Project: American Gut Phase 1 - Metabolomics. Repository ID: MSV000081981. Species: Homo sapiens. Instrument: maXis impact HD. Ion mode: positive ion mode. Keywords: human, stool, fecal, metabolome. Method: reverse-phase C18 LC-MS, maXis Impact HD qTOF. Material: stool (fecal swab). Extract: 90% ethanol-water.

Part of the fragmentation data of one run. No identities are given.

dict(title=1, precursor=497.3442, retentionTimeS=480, Mz=[83.0864,97.1014,98.9841,117.0946,135.1173,153.0037,171.1369,173.0133,174.9961,176.1500,199.1658,217.1941,231.0795,261.2622,267.1773,289.2754,314.7421,317.3134,338.2547,353.3685,356.2251,357.2151,358.2191,369.2212,376.3405,377.3692,378.3341,385.2972,453.3622,461.4076,479.3883,494.4125,495.3084,495.3477,495.8406,497.3452], ab=[3,2,4,3,2,3,4,2,3,3,2,2,2,3,2,3,2,2,3,3,2,3,4,2,2,4,2,3,2,2,2,3,6,3,4,100])

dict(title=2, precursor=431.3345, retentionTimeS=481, Mz=[83.0873,89.0572,119.0689,120.0802,123.0802,133.0834,133.0984,134.0736,135.1139,137.0074,148.1234,149.1216,150.0675,151.0748,155.0979,165.0906,165.1587,166.0488,166.0859,167.0930,175.1440,177.0919,190.0919,197.0090,214.9781,215.9849,249.1566,311.2542,311.2925,312.2988,313.2977,351.3036,369.3016,413.3367,429.2879,429.3755], ab=[2,2,4,11,2,2,2,3,3,2,3,4,2,5,2,11,2,3,9,7,3,2,3,3,2,3,2,8,100,19,4,2,2,3,4,3])

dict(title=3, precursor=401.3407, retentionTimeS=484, Mz=[83.0465,83.0886,85.0647,86.0950,107.0864,125.0623,132.1035,133.1123,135.1237,147.1148,149.0925,150.1366,161.0949,170.1050,175.1081,183.1138,187.1488,191.1801,196.8069,205.1567,205.2034,215.1477,227.1350,240.1870,241.1865,243.2070,258.1478,269.1894,285.1779,311.2946,321.0981,324.2873,365.3258,383.3316,384.3293,401.3409], ab=[8,7,6,6,7,6,6,5,6,8,6,5,11,6,7,8,6,6,10,5,6,12,6,6,7,9,6,6,6,9,6,14,8,10,5,100])

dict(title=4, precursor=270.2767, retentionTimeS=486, Mz=[207.2117,228.9795,252.2681,270.2763], ab=[5,6,7,100])

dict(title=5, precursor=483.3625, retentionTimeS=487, Mz=[81.0717,87.0424,112.1217,125.1325,151.1311,153.1333,154.1661,161.1384,176.1406,180.0998,200.0907,206.0574,209.2270,221.1355,231.1681,237.1264,237.1571,248.0444,255.2343,279.1837,288.2017,293.3316,303.2994,311.2846,370.3314,391.3199,418.0294,434.0089,437.3112,447.4490,464.2874,478.8114,480.3862,481.3383,481.5262,483.3651], ab=[3,4,2,5,3,3,2,3,3,5,3,3,3,2,2,2,2,3,2,2,3,3,2,3,2,2,4,2,3,2,2,2,2,3,2,100])

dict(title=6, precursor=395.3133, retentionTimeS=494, Mz=[83.0854,90.0538,93.0734,97.0991,121.0971,124.0970,131.0861,132.1039,135.0807,135.1165,136.0478,137.0586,137.1375,139.0741,139.1480,147.0824,159.0704,161.1375,167.0873,175.0740,177.0865,189.0966,189.1318,190.0960,199.1501,203.1842,215.1747,241.1577,257.2393,259.2367,260.1692,277.2924,299.2682,358.7953,393.3109,395.3091], ab=[5,6,7,9,6,6,5,13,7,6,5,6,8,8,5,5,6,7,6,17,6,5,6,6,5,6,7,5,10,5,5,6,6,5,9,100])

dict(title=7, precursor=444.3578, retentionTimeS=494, Mz=[113.1320,125.1298,129.0628,139.0561,149.0989,151.1490,159.1171,160.7959,164.0834,165.0917,166.0962,166.8128,172.0902,173.0340,177.0881,177.1074,178.0942,189.0957,191.1085,203.1018,205.1199,207.1077,219.1371,224.1283,265.0148,299.2040,313.2100,337.3076,355.2346,366.3449,415.3219,427.3555,428.3653,429.3728,442.3690,444.3560], ab=[5,4,6,4,8,12,8,5,12,100,8,6,6,5,7,5,5,8,19,9,14,6,5,5,4,5,6,8,6,5,5,18,7,6,5,19])

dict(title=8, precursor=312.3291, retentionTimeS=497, Mz=[135.1137,139.0234,169.1048,190.9964,247.2485,268.1027,270.2503,293.2728,312.3280], ab=[9,11,7,5,8,4,4,5,100])

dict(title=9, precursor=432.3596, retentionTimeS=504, Mz=[95.0845,98.9835,116.9975,151.0766,152.0824,153.0572,154.0794,159.0725,163.0807,164.0831,165.0896,166.0922,173.0930,173.1389,176.0844,178.1108,179.0016,184.1779,189.0892,190.0989,191.1064,192.1106,203.0968,217.1185,225.2201,231.0165,268.0936,281.1355,283.2522,395.3724,400.3416,408.1322,414.3474,429.3741,430.3922,432.3568], ab=[5,32,3,20,9,3,4,3,4,34,11,3,4,3,5,3,6,5,18,4,100,16,7,3,3,3,3,3,5,3,3,3,8,4,5,71])

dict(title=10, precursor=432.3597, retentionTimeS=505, Mz=[83.0851,95.0854,98.9838,109.1038,135.0794,135.1174,136.0863,149.0609,151.0760,152.0825,153.0878,163.0791,164.0829,165.0875,173.0969,175.0760,176.0831,177.0897,189.0886,190.0976,191.0172,191.1057,192.1092,203.1073,214.9819,263.2824,295.2979,325.3141,385.3173,399.3322,411.3593,414.3331,415.3481,416.3612,430.3719,432.3599], ab=[2,1,14,1,4,2,1,1,9,21,1,2,32,7,2,2,2,3,8,5,1,100,15,5,3,2,2,1,1,4,2,2,6,2,2,78])

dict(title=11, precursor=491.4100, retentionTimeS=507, Mz=[102.0568,103.0586,111.1211,115.0574,117.0882,121.0752,133.0772,139.0762,155.0111,179.1420,193.1550,208.0437,209.1249,229.0537,229.1599,234.9712,261.0161,269.0109,311.1865,311.2923,312.2979,313.2665,313.3018,320.2409,372.3692,417.3743,427.3837,433.3298,453.3232,471.3379,472.3336,472.4569,488.3604,488.4120,489.1076,491.4113], ab=[6,8,7,5,12,6,5,19,7,6,8,6,7,5,6,5,7,8,5,100,34,5,11,6,6,5,9,11,6,6,14,6,10,11,6,17])

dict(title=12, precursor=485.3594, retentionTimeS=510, Mz=[79.0520,95.0839,102.0555,117.0977,120.0783,149.0947,149.1329,171.0413,180.1027,194.1164,197.1470,206.1088,209.1500,217.0942,222.1071,225.2234,235.1576,311.2961,314.2693,315.0733,318.8857,328.1235,331.6831,347.3547,357.3068,387.3903,409.3880,437.3469,438.4196,441.7352,467.4123,482.3386,482.4047,483.4096,485.3651], ab=[7,7,12,9,7,8,6,7,9,8,9,16,10,7,15,7,8,39,9,5,5,8,6,9,7,6,10,6,12,7,9,7,28,44,100])

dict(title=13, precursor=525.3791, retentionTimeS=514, Mz=[82.0658,89.0590,121.1029,125.0624,142.0313,151.1485,158.9760,168.0664,174.1054,177.1012,177.1678,179.1725,195.2117,199.1716,219.1253,234.1532,236.1637,278.2745,293.2722,341.2303,345.3477,386.3687,405.0167,458.3984,468.3906,477.1499,495.8241,499.1880,507.2561,508.3853,522.3889,522.5952,523.3041,523.3642,523.5086,525.3743], ab=[6,5,7,5,11,7,4,6,5,5,5,4,5,7,5,7,6,5,5,5,5,6,5,8,5,5,8,4,6,7,9,6,6,6,5,100])

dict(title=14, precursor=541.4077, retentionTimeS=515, Mz=[101.0977,116.0688,117.0939,119.0812,120.0821,133.1015,135.0582,137.1316,142.0250,145.0759,149.0933,158.1182,159.1183,165.0898,171.1297,216.0702,250.1495,257.2658,271.1511,282.2863,283.0324,313.3029,340.3512,350.7773,358.2463,419.3889,423.3284,441.4241,444.3695,485.9906,538.4285,538.5222,539.2878,539.3862,539.4360,541.4098], ab=[4,4,5,5,5,4,4,4,7,7,5,4,4,4,5,4,5,5,4,5,4,5,4,4,4,4,4,4,4,4,5,11,6,5,5,100])

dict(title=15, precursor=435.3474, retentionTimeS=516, Mz=[83.0872,85.0992,98.9838,99.1168,105.0707,109.0999,113.1339,116.9940,137.0957,139.0727,141.0539,149.1292,153.0527,163.1140,179.1056,192.1248,213.0045,223.1386,225.1162,235.1355,239.1254,253.1447,281.1700,291.1940,295.1853,307.2211,309.2065,310.2104,323.2229,337.2378,351.2568,365.2687,417.3300,418.3382,433.3509,435.3463], ab=[3,4,100,4,4,4,4,8,4,3,5,3,11,4,10,4,4,3,5,4,3,4,11,5,7,3,8,5,5,6,5,13,6,5,5,22])

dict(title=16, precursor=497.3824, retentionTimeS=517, Mz=[83.0894,87.0426,98.9847,111.1162,115.0724,116.9904,139.1425,140.1027,149.1280,154.0534,173.1195,174.0192,176.1442,207.1817,209.2263,210.1436,215.1198,229.0195,244.1685,257.2305,261.1664,298.1725,312.2884,317.3277,319.3312,326.2834,375.2915,381.3655,413.7811,457.3441,464.4147,494.2325,494.4014,494.5589,495.4957,497.3826], ab=[10,5,5,17,5,6,6,4,5,6,4,5,6,5,5,5,5,4,5,6,5,5,5,5,7,5,4,4,7,5,5,5,7,5,7,100])

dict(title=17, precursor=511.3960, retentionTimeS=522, Mz=[126.0529,139.1435,142.0235,151.1445,177.1090,200.1712,206.0747,208.0855,213.1860,221.1366,225.0714,227.1967,236.2190,237.2402,254.2431,256.2568,260.7517,264.1978,265.2510,268.2694,282.2818,290.1956,298.1646,343.3309,365.3417,425.8388,478.4221,508.3801,508.4171,508.5128,508.5511,508.8317,509.3787,509.4206,509.5551,511.3998], ab=[3,3,7,2,3,3,2,3,2,2,3,2,2,3,2,5,6,3,4,2,3,3,4,2,2,2,2,7,3,4,3,2,6,5,4,100])

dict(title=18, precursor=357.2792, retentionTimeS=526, Mz=[81.0705,95.0820,97.1001,108.0914,123.1208,130.0708,149.1299,159.0889,159.1210,161.1326,162.1315,163.1428,168.1175,175.1139,195.1352,197.1306,198.1823,201.1355,201.1605,207.1438,221.1575,247.1653,257.2139,261.1933,275.2034,283.1761,284.2893,303.1952,310.3041,311.3128,321.3073,355.1240,355.2678,355.3260,357.2820], ab=[8,6,13,10,7,8,7,8,9,15,8,9,12,13,6,7,6,7,23,8,6,17,10,7,9,10,6,8,7,9,6,6,13,13,100])

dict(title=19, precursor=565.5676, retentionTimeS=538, Mz=[81.0292,81.0661,109.0987,137.1217,137.8706,178.0846,200.1475,204.1344,233.1748,241.1653,279.2318,281.2950,282.2787,283.2831,284.2885,298.8969,299.3046,300.3074,309.3222,310.3115,311.3116,312.3170,313.1968,327.2504,327.3353,333.2012,349.2775,351.7283,445.3999,488.8475,516.3468,552.8931,560.3823,562.3242,563.3568,565.5690], ab=[1,1,2,1,1,1,1,1,4,1,2,14,91,13,2,1,19,3,11,100,20,5,2,2,12,1,1,1,1,1,1,1,1,2,2,83])

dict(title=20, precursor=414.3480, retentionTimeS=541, Mz=[95.0841,107.0483,113.1359,115.0806,131.0869,141.1502,144.0944,147.1149,149.1002,150.0687,150.9937,151.0736,151.1453,152.0849,153.1264,161.1340,165.0929,173.1026,175.1122,177.0900,178.0936,189.0917,191.1060,192.1109,205.1189,219.1369,227.1465,233.1580,289.2665,332.2739,339.2232,342.1535,394.3791,395.3768,412.3738,414.3490], ab=[3,2,2,2,3,2,2,4,3,13,4,100,2,5,3,2,5,3,4,11,2,4,22,6,7,5,2,4,2,2,3,3,3,4,3,90])

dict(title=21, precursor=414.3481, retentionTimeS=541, Mz=[95.0889,97.1011,113.1324,123.0783,123.1183,135.0794,137.0574,150.0684,151.0388,151.0747,151.1174,152.0795,153.0517,162.0683,163.0724,163.1058,164.0817,165.0956,175.1105,175.1505,177.0889,178.0956,179.1069,189.1029,191.1054,192.1134,205.1234,257.1890,265.1792,318.2477,359.2955,379.6812,396.3885,399.2912,412.3585,414.3495], ab=[2,2,1,2,2,3,2,14,2,72,1,11,3,4,2,2,2,4,2,2,5,2,3,1,17,3,4,1,2,1,2,1,1,2,3,100])

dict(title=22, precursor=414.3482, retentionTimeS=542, Mz=[93.0678,98.1023,121.0642,122.0744,123.0830,123.1146,131.0899,135.0772,137.0599,145.1053,150.0664,151.0744,152.0786,153.0575,163.0728,164.0804,165.0920,165.1612,175.0721,176.0874,177.0900,179.1044,187.1492,189.0918,191.1061,193.1937,203.1036,205.1202,219.1330,247.1670,254.2192,354.8180,397.3459,399.3437,412.3680,414.3492], ab=[1,1,2,2,3,1,1,2,2,1,9,58,8,1,1,1,1,1,1,1,5,2,1,1,12,1,1,2,1,1,1,1,1,1,1,100])

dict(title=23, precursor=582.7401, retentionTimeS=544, Mz=[85.0681,117.0925,126.1388,150.0530,150.1289,155.1002,159.0964,165.1662,183.9479,191.1810,198.1216,215.1445,227.2037,247.8412,255.2363,262.1908,266.2934,267.1679,269.9314,280.2519,283.1740,284.2888,296.2593,301.0654,310.7450,325.2931,347.3328,448.3036,558.0223,564.5288,565.5409,579.5479,580.3787,580.4176,580.5114,580.8830], ab=[26,75,31,23,28,23,23,41,22,24,23,50,57,28,41,23,28,31,27,31,24,34,34,22,29,59,21,24,81,100,24,28,54,27,30,31])

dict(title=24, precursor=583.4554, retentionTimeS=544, Mz=[87.0429,101.0984,117.0934,141.1318,151.0742,180.9689,186.1249,199.1362,215.1554,226.9166,227.2008,228.2051,246.9220,254.2571,256.1237,257.2017,280.2753,284.2909,285.2449,300.2638,310.3083,321.2230,380.2564,478.0063,495.3115,535.5234,558.0079,562.4816,564.5361,565.5377,579.5374,580.3906,580.8958,581.2803,581.3921,583.4549], ab=[5,5,12,5,5,4,7,4,5,4,8,5,5,4,4,4,5,5,4,4,4,4,5,4,5,5,7,5,13,9,4,9,21,7,8,100])

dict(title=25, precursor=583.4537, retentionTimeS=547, Mz=[81.0285,97.0655,101.0579,117.0919,154.1085,165.1668,175.1346,209.1328,229.2209,244.1615,245.9360,251.0956,263.9447,265.2476,273.3192,282.2839,284.2660,297.1772,311.1938,371.2305,381.7374,425.3289,437.2732,444.3873,474.4154,475.9831,488.4124,558.0182,563.5159,564.5416,580.3827,580.5160,580.8859,581.2699,581.4697,583.4549], ab=[4,5,5,7,4,4,5,3,4,4,4,3,4,4,4,8,4,4,4,4,3,5,3,5,4,6,16,8,5,5,12,4,10,4,5,100])

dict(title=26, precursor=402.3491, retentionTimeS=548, Mz=[83.0847,97.0983,108.0537,110.0331,111.1202,121.0614,124.0502,136.0501,137.0586,138.0666,139.8611,147.0762,148.0518,148.8160,149.0570,149.0928,150.0671,150.0969,151.0771,159.0808,162.0700,163.0753,164.0780,165.0932,176.0801,177.0897,178.0919,191.1064,205.1212,209.1550,262.2055,276.1717,321.3247,400.3130,400.7159,402.3495], ab=[1,1,1,1,2,1,1,13,36,12,1,1,2,1,6,1,8,1,3,2,2,1,1,2,1,33,2,6,1,1,1,1,1,1,1,100])

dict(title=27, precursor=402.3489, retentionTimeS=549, Mz=[83.0852,121.0623,123.0437,131.0848,136.0515,137.0591,138.0666,139.0693,149.0588,149.0943,150.0668,151.0750,163.0754,164.0787,176.0838,177.0908,178.0950,179.1014,191.1011,192.1122,262.1945,400.3666,402.3483], ab=[1,2,1,1,10,23,12,1,1,1,5,1,3,1,1,21,3,1,1,1,1,1,100])

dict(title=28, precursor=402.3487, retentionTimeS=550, Mz=[83.0838,97.0992,121.0641,123.0440,124.0515,125.1334,135.0811,136.0519,137.0588,138.0663,139.0675,149.0951,150.0662,151.0738,163.0747,164.0800,177.0906,178.0938,191.1057,192.1085,205.1206,206.1309,402.3488], ab=[1,1,2,1,1,1,1,10,29,12,1,3,2,1,3,1,22,4,3,1,1,1,100])

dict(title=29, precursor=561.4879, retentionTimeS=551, Mz=[81.0697,95.0842,109.0997,121.0963,123.1181,124.0875,131.0880,133.0848,137.1302,138.1370,144.9742,165.0899,173.1286,177.1297,177.1609,195.9814,227.1605,227.2005,228.2025,255.2302,261.2238,262.2601,265.2559,279.2342,280.2321,281.2994,282.2784,299.3066,310.3099,311.3076,327.3327,558.3685,559.2849,559.3795,559.4415,561.4863], ab=[4,5,5,3,3,2,4,3,4,2,2,8,2,4,3,2,2,100,18,2,3,5,2,20,3,2,29,5,33,2,3,3,2,13,3,37])

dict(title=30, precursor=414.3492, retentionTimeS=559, Mz=[85.1010,95.0830,105.0653,131.0483,135.0775,137.1334,138.1291,147.1163,151.0696,163.1099,175.0742,177.0943,187.1538,188.0809,189.0904,190.0947,191.0880,191.1017,199.1111,202.0791,212.1284,217.1203,221.2226,227.1807,232.1425,233.1480,257.1877,303.2409,331.2763,345.2980,397.3093,399.3264,400.3282,400.3729,411.3643,412.3610], ab=[3,2,3,2,3,3,2,2,10,2,2,8,3,7,100,20,2,2,3,2,2,2,2,3,3,3,2,3,2,4,2,7,5,3,3,3])

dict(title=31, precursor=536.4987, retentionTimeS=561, Mz=[83.0837,87.0443,134.1027,146.1077,165.0889,166.0972,199.9006,203.1073,227.0208,236.2362,237.2395,254.2484,262.2495,263.2575,264.2683,265.2745,280.2613,281.2904,282.2783,283.2855,287.0181,299.3034,300.3240,312.3173,355.0559,364.2650,365.2053,429.3569,431.3024,436.3032,500.4827,518.4904,519.5056,533.3848,534.3765,536.4943], ab=[8,14,8,12,10,11,8,9,8,65,12,26,22,14,36,8,11,11,100,26,9,12,10,11,8,8,8,9,8,8,10,52,24,10,9,10])

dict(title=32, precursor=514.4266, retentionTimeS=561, Mz=[112.0791,144.9731,161.1324,197.1229,227.1972,237.2408,238.2440,252.2630,254.2775,255.2396,256.2602,264.2705,265.2757,270.2765,271.2976,283.2653,288.2843,293.2933,311.1855,355.3254,369.3655,413.3754,434.2106,459.3242,468.4153,469.3016,489.3725,493.4850,494.4858,496.2845,511.3948,511.4748,512.4086,512.4432,512.5049,514.4279], ab=[16,11,12,14,11,13,10,30,10,21,13,25,11,24,11,12,11,10,13,10,9,11,12,10,23,10,10,23,45,10,11,13,16,29,39,100])

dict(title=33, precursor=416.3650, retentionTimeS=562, Mz=[83.0877,97.0305,97.1032,111.0390,122.0752,123.0790,135.0793,150.0653,151.0748,152.0773,153.0569,163.0745,163.1059,164.0813,173.0928,177.0901,179.1785,186.0964,188.9487,189.0894,190.0902,190.1681,191.1046,192.1087,199.1029,205.1205,205.1620,206.1264,219.1410,221.2242,276.1712,291.3044,374.1438,399.3304,414.3749,416.3638], ab=[2,2,2,2,2,5,3,19,69,13,2,3,2,2,2,11,2,2,2,21,4,2,17,6,2,3,2,3,2,2,2,2,2,2,7,100])

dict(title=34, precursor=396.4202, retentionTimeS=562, Mz=[81.0700,99.1154,109.0643,125.1298,135.1188,145.0632,147.0781,172.1707,187.1468,221.1543,270.2754,294.2167,394.2246,394.3172,396.4215], ab=[6,9,12,8,6,9,7,6,5,6,7,6,6,15,100])

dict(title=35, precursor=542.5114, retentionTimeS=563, Mz=[116.0666,123.1188,147.1178,151.0255,153.1692,166.1302,175.1295,178.0037,201.1610,215.1495,226.2590,231.9773,252.2693,254.2738,261.1360,266.2482,270.2780,271.2847,273.0431,299.0577,387.1621,407.3975,444.3802,456.3282,463.2565,463.2882,482.2747,493.9902,507.5031,517.2957,524.5079,525.5074,531.2725,540.3068,540.4719,542.5186], ab=[9,11,8,9,9,10,10,9,9,8,11,10,29,11,8,8,38,8,8,9,12,11,12,9,12,13,9,8,14,8,74,32,8,26,10,100])

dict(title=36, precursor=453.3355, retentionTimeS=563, Mz=[83.0849,87.0415,119.8666,143.0799,187.0348,188.0427,195.1035,200.1791,227.1782,229.1417,397.3494,411.3649,412.3654,442.8226,450.4787,451.2734,451.3825,453.3310], ab=[7,11,8,8,100,11,7,8,7,12,5,9,7,7,12,8,8,75])

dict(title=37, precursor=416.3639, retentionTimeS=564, Mz=[85.1011,122.0712,123.0791,125.1313,135.0793,137.0593,138.0658,149.0939,150.0675,151.0747,152.0790,153.0819,163.0753,163.1113,164.0827,165.0889,173.0981,177.0899,178.0942,191.1060,192.1103,205.1217,206.1288,219.1410,373.3118,414.3722,416.3640], ab=[1,2,2,1,2,1,1,1,13,56,7,1,1,1,1,2,1,6,1,16,2,3,1,1,1,1,100])

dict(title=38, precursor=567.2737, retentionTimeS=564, Mz=[117.0925,118.0909,133.0292,165.0967,172.0430,236.1987,238.2497,251.2683,256.2633,264.2633,281.2940,282.2786,283.2800,285.2922,300.3085,309.3277,310.3116,311.3142,336.2912,364.4049,437.3441,438.2397,438.3473,439.3511,440.3663,456.3531,458.3898,473.3773,479.2214,510.4880,551.5504,552.4619,564.3683,564.4356,565.3175,565.5627], ab=[7,8,6,10,7,7,7,7,6,16,21,100,16,7,6,13,64,10,6,6,8,6,53,18,7,6,6,6,8,21,6,7,8,7,7,28])

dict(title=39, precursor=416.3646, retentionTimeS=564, Mz=[121.0647,122.0714,123.0804,135.0805,150.0666,151.0746,152.0797,163.0742,164.0816,165.0888,173.0957,176.0816,177.0907,178.0975,189.1268,191.1055,192.1083,205.1220,206.1254,219.1354,414.3831,416.3648], ab=[1,1,2,1,11,57,7,1,1,1,1,1,6,1,1,13,1,4,1,1,1,100])

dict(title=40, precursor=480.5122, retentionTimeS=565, Mz=[87.0388,98.9855,154.0040,162.1215,206.1148,226.2162,228.2270,256.2649,298.8280,315.1935,345.1528,390.3983,419.3333,438.3507,454.3184,465.4365,477.4439,478.4064,478.4392,480.5169], ab=[4,14,5,4,7,4,7,20,3,4,5,6,4,6,4,5,6,4,8,100])
